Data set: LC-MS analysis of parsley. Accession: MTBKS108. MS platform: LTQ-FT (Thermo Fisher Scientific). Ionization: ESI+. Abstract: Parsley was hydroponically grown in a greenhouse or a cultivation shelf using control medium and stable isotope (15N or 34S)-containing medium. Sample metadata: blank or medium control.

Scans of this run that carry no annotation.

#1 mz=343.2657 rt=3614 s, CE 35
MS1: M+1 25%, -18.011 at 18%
326.1690 | 1
325.3348 | 100
307.2516 | 6
302.0590 | 2
301.2443 | 1
282.3413 | 3

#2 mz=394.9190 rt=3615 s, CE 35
377.4089 | 100
376.4195 | 27
359.1540 | 4
358.2201 | 4
354.0648 | 6
308.1793 | 3
300.3403 | 4
283.1333 | 4
255.1795 | 8
191.0908 | 4

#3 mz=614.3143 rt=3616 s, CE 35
597.5542 | 66
596.7783 | 51
595.7750 | 100
590.6035 | 19
583.1756 | 23
573.7231 | 20
572.7004 | 47
568.2434 | 28
505.9942 | 20
433.4628 | 22

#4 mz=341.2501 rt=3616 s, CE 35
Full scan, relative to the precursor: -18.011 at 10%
325.3207 | 100
307.3759 | 4
306.6895 | 1
269.2557 | 1
247.2408 | 1
151.1260 | 1
123.1580 | 1

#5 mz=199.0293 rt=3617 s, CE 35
181.0461 | 13
157.9534 | 100
121.0444 | 13
107.0505 | 17
96.9398 | 28
94.9958 | 19
93.0622 | 13
83.0363 | 30
81.0788 | 16
68.9366 | 14

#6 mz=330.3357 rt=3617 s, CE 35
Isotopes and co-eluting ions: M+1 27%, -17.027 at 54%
321.3774 | 1
313.3899 | 6
312.3583 | 100
289.0913 | 5
284.0955 | 1
267.3340 | 1
253.1573 | 1
234.9146 | 2
106.0426 | 5
102.0458 | 5

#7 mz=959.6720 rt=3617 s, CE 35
944.8923 | 47
941.0710 | 100
934.2100 | 31
928.4686 | 19
925.4933 | 27
777.4274 | 41
743.4635 | 27

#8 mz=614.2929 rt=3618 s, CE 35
605.2186 | 61
597.1387 | 100
596.5007 | 92
595.8171 | 60
593.7698 | 48
567.9016 | 85
546.0275 | 20
484.4979 | 25
400.2441 | 33
308.8418 | 27

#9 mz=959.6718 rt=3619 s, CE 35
952.9301 | 83
944.9810 | 74
940.8520 | 97
932.0793 | 33
923.3460 | 46
910.9040 | 100
820.1860 | 61
734.6909 | 49
707.1362 | 37
340.6852 | 79

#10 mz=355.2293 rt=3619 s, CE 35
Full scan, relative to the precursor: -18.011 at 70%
343.6579 | 2
337.2988 | 100
331.9858 | 2
319.3237 | 9
318.3150 | 2
313.9186 | 21
297.1850 | 2
267.1390 | 3
243.2742 | 4
161.0919 | 2

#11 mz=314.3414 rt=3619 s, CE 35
305.2810 | 1
297.2717 | 2
296.3460 | 100
290.9761 | 1
286.3510 | 42
272.9270 | 8
270.3082 | 2
258.2913 | 2
252.0573 | 1
216.0335 | 2

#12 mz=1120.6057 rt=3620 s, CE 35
1102.4165 | 96
1087.6630 | 48
1080.0469 | 93
1063.1394 | 47
990.3375 | 100
888.3918 | 51
837.4388 | 58
778.2308 | 14
766.3669 | 82

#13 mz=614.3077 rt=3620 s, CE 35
601.6097 | 31
597.1426 | 21
596.4789 | 58
595.8331 | 100
592.7582 | 27
575.9016 | 29
568.2274 | 41
416.1466 | 36
362.3362 | 30
267.2220 | 22

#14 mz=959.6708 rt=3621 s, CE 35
942.6221 | 91
941.3691 | 34
940.7084 | 100
932.2645 | 41
921.6791 | 34
918.1861 | 31
859.4202 | 29
819.1179 | 37
633.6129 | 51
538.5480 | 33

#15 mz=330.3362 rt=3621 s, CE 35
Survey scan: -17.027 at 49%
320.7852 | 2
313.3866 | 3
312.3794 | 100
307.3150 | 1
301.8661 | 2
289.1999 | 4
106.0301 | 7
101.9588 | 2

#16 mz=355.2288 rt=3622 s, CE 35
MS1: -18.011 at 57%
337.3183 | 100
336.4012 | 25
331.7167 | 4
319.2741 | 5
314.0080 | 17
313.3726 | 5
311.2430 | 3
261.1336 | 3
243.2141 | 3
239.1162 | 3

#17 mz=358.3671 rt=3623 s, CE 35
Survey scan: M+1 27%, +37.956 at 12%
341.4249 | 8
340.3599 | 100
334.7661 | 1
323.2497 | 1
322.3261 | 2
317.0540 | 4
316.3890 | 1
274.9815 | 2
273.9453 | 1
106.1273 | 3

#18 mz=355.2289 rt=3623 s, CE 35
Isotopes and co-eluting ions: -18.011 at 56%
337.2804 | 100
330.8397 | 2
319.3335 | 5
313.7991 | 24
308.9426 | 2
297.2913 | 2
284.9749 | 3
267.0156 | 3
242.9998 | 3
185.0280 | 2

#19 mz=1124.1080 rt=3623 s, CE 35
1109.4353 | 17
1106.0383 | 26
1101.6448 | 19
1100.9114 | 100
1028.9880 | 48
992.0072 | 57
991.0598 | 48
891.5353 | 24
796.4811 | 14
779.1447 | 17

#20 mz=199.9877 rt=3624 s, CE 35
182.0877 | 3
158.8561 | 100
101.0853 | 1
98.0410 | 1
96.9972 | 2
84.0702 | 2
83.0878 | 1

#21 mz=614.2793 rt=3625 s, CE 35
597.4263 | 27
596.4864 | 63
595.4908 | 100
578.1904 | 19
572.8076 | 28
569.1627 | 26
568.1068 | 21
509.4130 | 29
463.9517 | 14
358.8342 | 24

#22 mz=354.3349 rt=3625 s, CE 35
337.3089 | 13
336.2875 | 100
330.9462 | 3
324.2183 | 3
318.2798 | 2
313.9312 | 2
312.9702 | 10
297.2581 | 2
266.8940 | 3
201.1632 | 1

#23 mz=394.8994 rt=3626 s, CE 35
378.8049 | 3
377.3739 | 100
376.3165 | 29
359.3276 | 5
349.2899 | 6
337.3535 | 4
309.0930 | 3
255.3174 | 4
228.9709 | 5
198.8596 | 4

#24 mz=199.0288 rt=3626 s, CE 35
181.1267 | 14
157.9150 | 100
121.1064 | 21
110.9135 | 21
107.0738 | 21
97.0728 | 26
94.9989 | 20
93.1089 | 16
83.0922 | 29
81.0765 | 20

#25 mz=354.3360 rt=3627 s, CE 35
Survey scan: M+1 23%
342.0514 | 2
337.2201 | 14
336.2297 | 100
330.9678 | 7
314.0085 | 4
313.0349 | 22
308.1871 | 3
307.3661 | 3
293.0820 | 2
267.2781 | 5

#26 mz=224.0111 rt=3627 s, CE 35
210.0013 | 5
208.0083 | 35
207.0736 | 33
205.0793 | 7
200.9355 | 5
193.0635 | 4
182.9694 | 100
165.0261 | 6
153.0897 | 10
152.0660 | 9

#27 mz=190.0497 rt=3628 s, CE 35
173.1788 | 3
171.9967 | 36
162.1075 | 13
148.9723 | 100
147.1219 | 6
145.1514 | 6
144.1721 | 3
134.0237 | 3
130.0737 | 2
100.0540 | 2

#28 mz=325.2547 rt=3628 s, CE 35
307.2452 | 19
289.2301 | 2
269.2092 | 100
268.2601 | 34
247.2926 | 5
241.1839 | 3
225.0269 | 2
213.1608 | 3
212.1747 | 2
171.1645 | 2

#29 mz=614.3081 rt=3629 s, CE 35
598.4164 | 24
597.1454 | 58
596.2509 | 100
595.4067 | 86
578.0273 | 22
570.9779 | 37
569.8435 | 23
567.5264 | 36
525.7141 | 20
396.7469 | 33

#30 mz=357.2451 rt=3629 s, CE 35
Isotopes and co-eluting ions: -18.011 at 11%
340.4050 | 10
339.3220 | 100
338.6550 | 82
321.2226 | 9
315.7348 | 7
314.3889 | 7
296.2834 | 3
268.8714 | 2
263.2747 | 5
245.0597 | 2

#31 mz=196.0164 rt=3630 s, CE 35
179.1254 | 4
178.0626 | 10
177.0936 | 18
172.9111 | 6
154.9342 | 100
151.9881 | 12
151.0243 | 4
148.9739 | 5
139.0347 | 7
138.0173 | 76

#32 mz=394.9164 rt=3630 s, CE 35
377.3057 | 100
376.3395 | 29
374.6892 | 5
359.3351 | 3
358.3184 | 3
349.3934 | 4
348.2991 | 4
335.1928 | 6
300.2808 | 4
195.2337 | 3

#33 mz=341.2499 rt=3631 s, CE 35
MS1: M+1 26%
323.2171 | 100
312.3267 | 6
305.3070 | 3
298.9736 | 3
247.2669 | 5
231.2047 | 2
161.0771 | 3
149.0303 | 2
135.0441 | 3
121.1055 | 4

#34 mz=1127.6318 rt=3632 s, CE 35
1098.8386 | 60
1084.3344 | 68
1073.7821 | 82
1072.8593 | 100
816.4902 | 37
815.5841 | 45

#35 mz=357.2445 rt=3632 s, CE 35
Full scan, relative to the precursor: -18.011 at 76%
340.3658 | 10
339.3370 | 100
333.9011 | 2
321.3007 | 11
316.1061 | 4
315.2883 | 3
314.3823 | 8
303.3109 | 2
269.1775 | 2
245.2965 | 4

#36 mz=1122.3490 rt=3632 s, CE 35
991.2108 | 14
990.1938 | 100
891.0883 | 6
890.2302 | 26
878.1389 | 17
789.9299 | 10
779.0007 | 6
778.1946 | 10
656.2536 | 6
534.3698 | 6

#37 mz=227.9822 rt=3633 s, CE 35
211.0965 | 3
210.1486 | 12
186.8542 | 100
185.0801 | 2
172.1144 | 2
170.0914 | 6
148.0036 | 2
140.0342 | 2
137.1330 | 2
116.0178 | 2

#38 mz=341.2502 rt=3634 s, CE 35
323.2562 | 100
313.3888 | 3
312.3581 | 7
305.3524 | 4
217.2023 | 2
160.9713 | 2
149.1706 | 2
135.0722 | 4
121.0288 | 2
108.9706 | 2

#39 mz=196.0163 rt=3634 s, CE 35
179.1185 | 4
178.0812 | 10
154.9274 | 100
152.0206 | 11
151.0639 | 8
139.0296 | 14
138.0694 | 71
135.1416 | 4
133.0036 | 4
121.1308 | 4

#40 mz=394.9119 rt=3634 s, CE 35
377.2932 | 100
376.3670 | 37
359.0940 | 6
348.2251 | 3
335.3655 | 5
310.3505 | 4
297.3042 | 7
283.3203 | 4
196.9907 | 3
167.1404 | 5

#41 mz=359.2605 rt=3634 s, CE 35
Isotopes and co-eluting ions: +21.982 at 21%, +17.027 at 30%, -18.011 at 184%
342.1049 | 1
341.3146 | 100
323.3875 | 7
317.9980 | 5
315.3287 | 4
313.3478 | 4
251.3156 | 3
164.9965 | 3
106.0174 | 5
102.0002 | 2

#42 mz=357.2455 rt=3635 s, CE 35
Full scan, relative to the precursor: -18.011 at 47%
339.3264 | 100
333.0247 | 2
321.2617 | 6
317.3115 | 1
315.7996 | 6
297.2951 | 2
269.1585 | 1
262.8066 | 1
245.2482 | 3
241.0088 | 1

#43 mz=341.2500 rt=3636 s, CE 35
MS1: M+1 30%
323.3299 | 100
313.3355 | 2
305.3373 | 4
299.3304 | 2
247.1575 | 6
231.0417 | 2
217.1085 | 3
146.9631 | 2
135.0489 | 3
121.0766 | 2

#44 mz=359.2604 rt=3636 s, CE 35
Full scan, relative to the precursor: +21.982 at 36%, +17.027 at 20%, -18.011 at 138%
342.3945 | 4
341.3299 | 100
323.3082 | 15
317.8132 | 3
313.3637 | 4
297.3464 | 4
275.2224 | 2
265.1919 | 2
106.0831 | 6
102.0034 | 3

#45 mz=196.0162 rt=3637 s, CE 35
178.1507 | 11
177.0256 | 7
172.8533 | 3
154.9189 | 100
153.1474 | 6
152.1123 | 7
139.0500 | 10
137.9716 | 79
135.0435 | 3
123.8759 | 3

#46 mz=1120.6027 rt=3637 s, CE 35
1113.3599 | 8
1101.9515 | 32
1061.2241 | 36
989.9678 | 10
839.8542 | 49
779.9529 | 48
442.0508 | 100

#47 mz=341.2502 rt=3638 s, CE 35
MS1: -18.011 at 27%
325.3353 | 100
314.3680 | 33
307.3080 | 4
296.7393 | 3
247.1913 | 1
120.9691 | 1

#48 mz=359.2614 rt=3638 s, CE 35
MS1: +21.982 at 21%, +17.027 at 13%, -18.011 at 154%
349.9965 | 2
341.3640 | 59
340.4162 | 100
323.2159 | 6
317.9866 | 2
316.9977 | 2
313.3761 | 3
191.0987 | 1
106.0783 | 5
102.0434 | 2

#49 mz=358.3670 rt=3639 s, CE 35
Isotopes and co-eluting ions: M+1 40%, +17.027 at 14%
342.3121 | 2
341.3201 | 100
323.2502 | 12
317.6699 | 2
315.2417 | 3
314.3774 | 10
298.2064 | 3
297.3303 | 5
296.3306 | 10

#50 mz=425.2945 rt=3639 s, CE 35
407.4521 | 100
406.6831 | 42
397.3456 | 4
389.3571 | 9
384.0325 | 6
379.2255 | 5
369.2527 | 5
367.3654 | 10
365.3688 | 13
267.2023 | 6

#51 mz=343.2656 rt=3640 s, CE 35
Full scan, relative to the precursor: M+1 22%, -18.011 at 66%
325.3376 | 100
315.3826 | 9
307.2330 | 3
301.1832 | 1
297.2531 | 2
247.3131 | 3
151.0913 | 1

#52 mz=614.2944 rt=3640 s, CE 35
597.2618 | 48
596.2106 | 100
595.3340 | 16
591.3324 | 13
585.6048 | 14
554.4467 | 15
520.8799 | 31
476.0662 | 25
469.3725 | 16
434.2344 | 16

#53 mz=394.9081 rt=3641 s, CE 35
378.1405 | 4
377.3036 | 100
376.3114 | 26
353.2569 | 5
335.3089 | 12
290.8799 | 4
271.2899 | 7
253.0465 | 6
239.2532 | 4
167.1194 | 9

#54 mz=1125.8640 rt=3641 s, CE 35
1122.1239 | 100
1082.1254 | 97

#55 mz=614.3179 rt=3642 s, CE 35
597.6730 | 22
596.9592 | 27
595.9668 | 100
577.3151 | 8
570.5440 | 12
568.0350 | 13
540.9401 | 13
523.9651 | 11
296.9763 | 8
286.9188 | 9

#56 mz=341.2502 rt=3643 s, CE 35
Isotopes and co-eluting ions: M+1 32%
326.1917 | 1
325.3024 | 100
324.3534 | 26
314.3855 | 28
307.2137 | 4
269.1651 | 1
247.1789 | 2

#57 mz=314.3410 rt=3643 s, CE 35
297.0563 | 4
296.3428 | 100
290.0249 | 2
286.3243 | 43
278.2688 | 2
272.9300 | 5
272.2267 | 3
268.0794 | 2
251.2729 | 1
117.0319 | 1

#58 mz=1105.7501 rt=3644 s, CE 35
1087.8077 | 44
1085.4965 | 100
857.7496 | 49
777.2395 | 28

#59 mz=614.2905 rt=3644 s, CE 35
604.3881 | 19
597.1176 | 100
596.4403 | 43
595.5842 | 61
578.2791 | 21
568.5180 | 25
567.2924 | 23
565.4578 | 17
472.0159 | 24
311.2456 | 21

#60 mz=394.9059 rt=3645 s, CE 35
377.3545 | 100
376.4457 | 28
359.2916 | 5
352.8727 | 3
338.9869 | 8
337.2313 | 5
335.3421 | 14
299.3564 | 3
253.2692 | 18
167.1116 | 14

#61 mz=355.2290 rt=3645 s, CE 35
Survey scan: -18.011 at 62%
337.2946 | 100
331.8029 | 3
331.0463 | 2
327.3777 | 36
319.2818 | 9
313.7817 | 27
295.1245 | 3
267.1125 | 4
261.3229 | 6
243.3007 | 2

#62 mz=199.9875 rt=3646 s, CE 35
182.0505 | 3
171.1940 | 2
158.9106 | 100
156.9581 | 1
122.0089 | 1
98.0501 | 1
97.0804 | 1
73.0278 | 1

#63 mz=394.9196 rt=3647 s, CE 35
377.3136 | 100
376.3858 | 44
359.2676 | 5
339.2881 | 6
335.3306 | 15
300.7460 | 3
293.0547 | 5
253.1116 | 6
227.1422 | 5
167.1000 | 15

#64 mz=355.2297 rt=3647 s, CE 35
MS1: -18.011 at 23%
338.1254 | 2
337.2839 | 70
331.8925 | 1
326.3906 | 100
319.2927 | 2
313.7416 | 18
312.1350 | 1
267.1337 | 3
261.2203 | 2
201.1790 | 2

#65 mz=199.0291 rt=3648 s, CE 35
181.2061 | 13
157.8775 | 100
120.9955 | 19
111.0820 | 18
106.9298 | 22
97.0621 | 30
95.0747 | 17
82.9828 | 32
81.0438 | 18
69.0091 | 19

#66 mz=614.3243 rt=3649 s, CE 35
597.3954 | 37
596.3212 | 100
595.3033 | 90
586.5179 | 19
567.6643 | 25
519.9462 | 22
510.2698 | 22
481.9771 | 32
431.8296 | 18
307.3840 | 22

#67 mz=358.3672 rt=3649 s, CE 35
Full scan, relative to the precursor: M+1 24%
334.8908 | 19
322.2690 | 37
316.9655 | 100
315.3193 | 22
295.2649 | 32
284.1016 | 11
274.8795 | 38
269.9134 | 12
246.2178 | 12
106.0767 | 47

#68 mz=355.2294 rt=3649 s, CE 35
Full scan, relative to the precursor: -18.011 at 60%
337.3829 | 100
319.2004 | 9
313.8069 | 17
295.2459 | 2
267.2331 | 5
261.2455 | 2
243.1811 | 2
227.0953 | 2
225.1858 | 2
219.2760 | 2

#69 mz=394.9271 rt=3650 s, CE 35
377.3244 | 100
376.4572 | 38
351.0874 | 9
349.3109 | 5
337.2524 | 5
293.8610 | 4
269.8750 | 4
253.2643 | 10
227.2180 | 4
167.0212 | 19

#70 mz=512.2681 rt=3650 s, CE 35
495.1819 | 100
494.4652 | 29
493.7465 | 53
483.6674 | 11
476.3950 | 42
471.1048 | 21
466.4167 | 12
414.9709 | 14
389.0543 | 18
374.2795 | 11

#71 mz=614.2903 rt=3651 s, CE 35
597.4866 | 57
596.3577 | 100
595.3884 | 47
578.7763 | 33
568.9625 | 22
567.9014 | 50
538.1071 | 20
532.1760 | 21
494.7963 | 17
443.2078 | 16

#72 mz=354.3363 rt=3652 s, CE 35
338.2121 | 4
337.1875 | 18
336.2007 | 100
331.8079 | 5
313.9661 | 4
313.2653 | 14
311.2620 | 6
308.1374 | 3
296.2484 | 4
267.0848 | 6

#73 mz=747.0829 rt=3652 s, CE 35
742.8810 | 20
734.8022 | 9
729.2842 | 100
701.1769 | 11
700.5106 | 14
653.3018 | 12
572.4586 | 9
538.4716 | 21
435.3176 | 10
309.2943 | 16

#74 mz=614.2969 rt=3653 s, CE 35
597.2114 | 31
596.2193 | 77
595.4902 | 100
591.5149 | 14
568.4617 | 67
555.4648 | 27
553.6337 | 17
552.6806 | 16
551.8214 | 32
540.1682 | 20

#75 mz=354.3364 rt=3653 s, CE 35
337.3999 | 40
336.3734 | 100
335.6998 | 52
327.3763 | 5
318.3697 | 5
312.8176 | 24
310.7336 | 8
310.0224 | 8
296.3669 | 7
171.9142 | 5

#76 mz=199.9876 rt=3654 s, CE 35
182.0768 | 4
181.1335 | 3
176.8069 | 1
171.1234 | 2
158.9670 | 100
122.0867 | 1
101.0567 | 1
97.0579 | 2
84.0504 | 1

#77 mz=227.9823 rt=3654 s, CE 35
211.0860 | 8
210.1828 | 12
209.1447 | 4
199.7836 | 6
186.9355 | 100
185.1666 | 7
182.9313 | 3
171.1765 | 3
149.1013 | 4
108.8506 | 4

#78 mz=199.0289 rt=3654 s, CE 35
157.9263 | 100
121.0886 | 25
111.0175 | 15
106.9640 | 20
96.9934 | 41
95.0566 | 22
93.0557 | 22
82.9834 | 38
81.0577 | 24
68.9341 | 20

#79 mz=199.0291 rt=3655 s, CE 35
157.9529 | 100
121.0691 | 20
111.1221 | 21
107.0016 | 29
96.9932 | 55
94.9826 | 20
92.9901 | 23
83.0572 | 49
81.0052 | 23
68.9537 | 23

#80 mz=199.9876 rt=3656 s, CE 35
181.9717 | 4
158.8654 | 100
122.0551 | 2
111.0494 | 2
98.0972 | 1
97.0002 | 1
96.0581 | 1
84.0103 | 1
70.0133 | 1

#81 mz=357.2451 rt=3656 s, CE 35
340.4153 | 7
339.3270 | 100
326.6786 | 1
316.2408 | 2
310.7407 | 2
303.1414 | 1
297.3266 | 2
296.2640 | 2
263.2074 | 1
227.0789 | 1

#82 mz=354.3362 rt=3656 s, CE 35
337.2816 | 16
336.2764 | 100
333.2978 | 5
331.1215 | 6
318.3543 | 5
313.1964 | 19
312.3069 | 8
309.2236 | 6
308.2860 | 11
266.9762 | 5

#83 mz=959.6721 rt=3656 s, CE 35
957.9171 | 50
942.5488 | 48
941.6396 | 100
940.4275 | 53
936.7790 | 54
924.0607 | 45
869.3337 | 37
787.1250 | 62
781.7070 | 35
772.2933 | 46

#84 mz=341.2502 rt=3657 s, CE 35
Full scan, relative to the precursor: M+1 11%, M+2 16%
323.2674 | 100
312.3285 | 6
305.2489 | 5
298.9431 | 2
296.3120 | 3
295.2379 | 2
163.1251 | 2
161.0631 | 3
135.0940 | 3
121.0682 | 4

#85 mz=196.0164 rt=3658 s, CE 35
184.1206 | 13
178.1198 | 19
177.1159 | 11
172.9177 | 5
163.1054 | 6
154.8443 | 100
149.1504 | 7
139.0736 | 15
138.0057 | 92
110.1036 | 6

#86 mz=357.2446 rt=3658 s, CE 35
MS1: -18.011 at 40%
340.3911 | 11
339.3877 | 100
329.3918 | 1
328.2852 | 6
321.3622 | 10
316.1678 | 5
314.3417 | 4
310.7576 | 2
303.2609 | 2
243.1288 | 2

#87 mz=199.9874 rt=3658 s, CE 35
182.0698 | 2
181.2193 | 2
158.8562 | 100
122.1086 | 1
97.8740 | 1
97.0977 | 1
82.9422 | 1
82.0428 | 1
81.0619 | 2

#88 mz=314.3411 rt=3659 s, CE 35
297.3431 | 2
296.3560 | 100
286.3465 | 46
277.9761 | 1
272.9094 | 8
270.1645 | 1
268.0706 | 2
258.2590 | 2
255.0750 | 2
154.1790 | 1

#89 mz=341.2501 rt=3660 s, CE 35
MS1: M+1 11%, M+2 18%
323.2297 | 100
305.3270 | 3
299.3640 | 2
247.2672 | 3
160.9860 | 2
149.1268 | 2
146.9554 | 3
135.0877 | 5
121.0259 | 3
108.9992 | 2

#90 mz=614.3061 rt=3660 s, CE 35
597.5558 | 20
596.6629 | 88
595.6978 | 100
587.9286 | 16
582.6149 | 16
559.8978 | 15
525.4092 | 13
521.1645 | 15
444.3638 | 15
398.2222 | 13

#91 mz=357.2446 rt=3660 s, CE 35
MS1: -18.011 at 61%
340.3777 | 10
339.3362 | 100
333.7927 | 2
321.3391 | 13
316.0977 | 3
314.3186 | 9
311.2413 | 3
296.3362 | 4
263.3250 | 2
245.2608 | 4

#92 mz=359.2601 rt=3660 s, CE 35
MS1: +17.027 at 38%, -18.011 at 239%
342.3937 | 2
341.3526 | 100
323.2959 | 9
318.1359 | 5
317.3584 | 2
297.3677 | 4
293.2630 | 2
245.0851 | 2
106.0321 | 6
102.0012 | 2

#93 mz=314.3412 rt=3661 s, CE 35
285.1547 | 17
282.2765 | 45
277.9266 | 39
272.8139 | 96
269.2155 | 27
268.1504 | 51
258.1796 | 100
252.9846 | 28
244.0706 | 19
202.1583 | 37

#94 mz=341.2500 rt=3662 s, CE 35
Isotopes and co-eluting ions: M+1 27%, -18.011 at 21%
323.2482 | 100
312.3425 | 4
305.3185 | 3
247.2487 | 4
217.2578 | 2
161.0310 | 2
147.0267 | 2
135.1270 | 4
121.0928 | 3
109.0596 | 2

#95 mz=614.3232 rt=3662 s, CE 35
597.4727 | 30
596.3761 | 100
595.5937 | 79
578.6443 | 70
568.0624 | 93
555.6251 | 37
459.3667 | 33
402.9572 | 26
358.2169 | 42
227.1029 | 38

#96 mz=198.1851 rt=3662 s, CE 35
121.1308 | 66
110.8450 | 41
106.9789 | 47
100.0463 | 39
96.9465 | 100
95.0211 | 49
93.0191 | 38
83.0242 | 96
80.9996 | 45
69.0564 | 46

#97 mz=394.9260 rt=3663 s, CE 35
377.3175 | 100
359.2555 | 4
354.0856 | 4
337.3645 | 3
335.2244 | 5
255.3011 | 4
187.1543 | 4
173.0695 | 3
166.9167 | 3
123.1045 | 5

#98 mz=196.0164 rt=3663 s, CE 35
178.1273 | 11
177.0541 | 13
168.1388 | 10
154.9396 | 100
153.0570 | 6
151.9299 | 15
139.0288 | 17
138.0172 | 83
137.0224 | 7
136.0126 | 4

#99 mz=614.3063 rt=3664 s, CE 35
610.3736 | 13
597.4379 | 40
596.2951 | 100
595.2379 | 13
578.3551 | 32
577.4865 | 13
570.3574 | 21
462.4685 | 38
397.0630 | 14
283.2686 | 18

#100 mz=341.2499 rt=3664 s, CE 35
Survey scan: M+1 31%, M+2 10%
326.2782 | 1
325.3246 | 100
296.7702 | 2
247.2647 | 2

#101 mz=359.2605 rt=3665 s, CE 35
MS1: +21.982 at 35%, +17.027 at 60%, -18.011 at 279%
341.3724 | 100
323.3353 | 10
322.7155 | 3
314.3862 | 12
313.3291 | 3
312.3791 | 6
298.3556 | 3
297.3455 | 3
106.0332 | 7
101.9913 | 2

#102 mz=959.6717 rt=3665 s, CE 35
959.6817 | 100
942.1274 | 45
920.3061 | 42
915.8643 | 56
913.4315 | 33
906.3253 | 43
897.8279 | 45
878.7589 | 31
833.5739 | 53
740.8451 | 54

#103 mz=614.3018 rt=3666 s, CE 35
597.2983 | 21
596.3555 | 58
595.5731 | 100
592.1216 | 26
573.2095 | 42
572.5878 | 28
568.1139 | 56
558.0818 | 31
442.4763 | 19
275.3308 | 23

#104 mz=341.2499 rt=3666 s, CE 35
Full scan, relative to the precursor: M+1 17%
325.3325 | 100
324.3262 | 27
307.3014 | 5
301.9792 | 1
282.3361 | 1
247.2161 | 1

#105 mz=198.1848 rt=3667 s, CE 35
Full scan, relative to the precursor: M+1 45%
157.0228 | 45
121.1423 | 46
114.0003 | 40
106.9933 | 53
97.0052 | 96
95.0515 | 65
93.0602 | 46
82.9546 | 100
81.0092 | 44
69.0280 | 40

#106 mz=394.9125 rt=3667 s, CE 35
377.3435 | 100
376.4585 | 29
374.0724 | 3
351.3703 | 3
349.2537 | 5
337.1663 | 3
336.3156 | 4
335.3588 | 3
297.3181 | 3
295.2230 | 3

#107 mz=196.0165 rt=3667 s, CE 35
178.1034 | 19
177.0105 | 7
172.9379 | 4
154.8623 | 100
152.0018 | 12
151.1994 | 12
139.0819 | 16
137.9947 | 89
135.0022 | 7
132.9429 | 7

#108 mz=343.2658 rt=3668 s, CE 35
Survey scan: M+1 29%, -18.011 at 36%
325.3364 | 100
307.2480 | 4
301.9110 | 1
282.3341 | 1

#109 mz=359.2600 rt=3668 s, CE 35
341.3459 | 100
327.0512 | 3
323.1697 | 14
314.3816 | 12
313.1783 | 7
298.2244 | 8
276.1425 | 2
275.1581 | 2
105.9484 | 7
101.9784 | 3

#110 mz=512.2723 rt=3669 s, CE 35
496.8481 | 19
495.5521 | 14
493.7206 | 100
480.2846 | 18
470.9285 | 39
466.0478 | 15
458.2276 | 15
441.6979 | 18
436.5087 | 10
367.3812 | 13

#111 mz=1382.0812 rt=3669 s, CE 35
1238.4473 | 100

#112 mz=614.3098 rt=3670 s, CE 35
602.3492 | 25
598.9807 | 17
597.3326 | 37
596.4391 | 79
595.7411 | 100
591.1395 | 18
568.0801 | 28
509.3530 | 43
496.9922 | 24
287.1709 | 23

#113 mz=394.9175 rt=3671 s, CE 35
377.3710 | 100
376.3810 | 35
359.3319 | 8
358.3863 | 4
352.6597 | 5
348.2228 | 5
345.1624 | 4
335.2961 | 3
299.3695 | 3
297.2699 | 3

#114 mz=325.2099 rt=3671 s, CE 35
307.3322 | 19
306.1729 | 1
283.2955 | 1
279.1686 | 1
269.1899 | 79
268.1471 | 100
213.1977 | 4
212.1578 | 4
169.0929 | 1
165.2129 | 1

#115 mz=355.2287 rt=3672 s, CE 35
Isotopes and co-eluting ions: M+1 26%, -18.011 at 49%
338.2943 | 2
337.1496 | 100
331.9362 | 3
319.3471 | 4
313.9678 | 14
313.3170 | 3
309.1674 | 2
267.1472 | 3
260.8984 | 2
243.2731 | 2

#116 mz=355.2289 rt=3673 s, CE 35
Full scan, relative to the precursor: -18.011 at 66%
337.3706 | 100
331.7892 | 2
319.2213 | 6
313.9348 | 26
313.2285 | 2
280.9340 | 2
267.0060 | 5
261.1531 | 4
243.3002 | 3
241.2149 | 2

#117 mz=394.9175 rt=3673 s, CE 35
377.2869 | 100
376.2556 | 29
367.2862 | 3
363.2993 | 5
349.3207 | 4
335.3933 | 5
293.2529 | 6
283.3090 | 4
264.7874 | 4
241.1236 | 4

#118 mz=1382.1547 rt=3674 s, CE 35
1262.5869 | 74
1244.0300 | 68
1232.6614 | 100
1142.0724 | 93
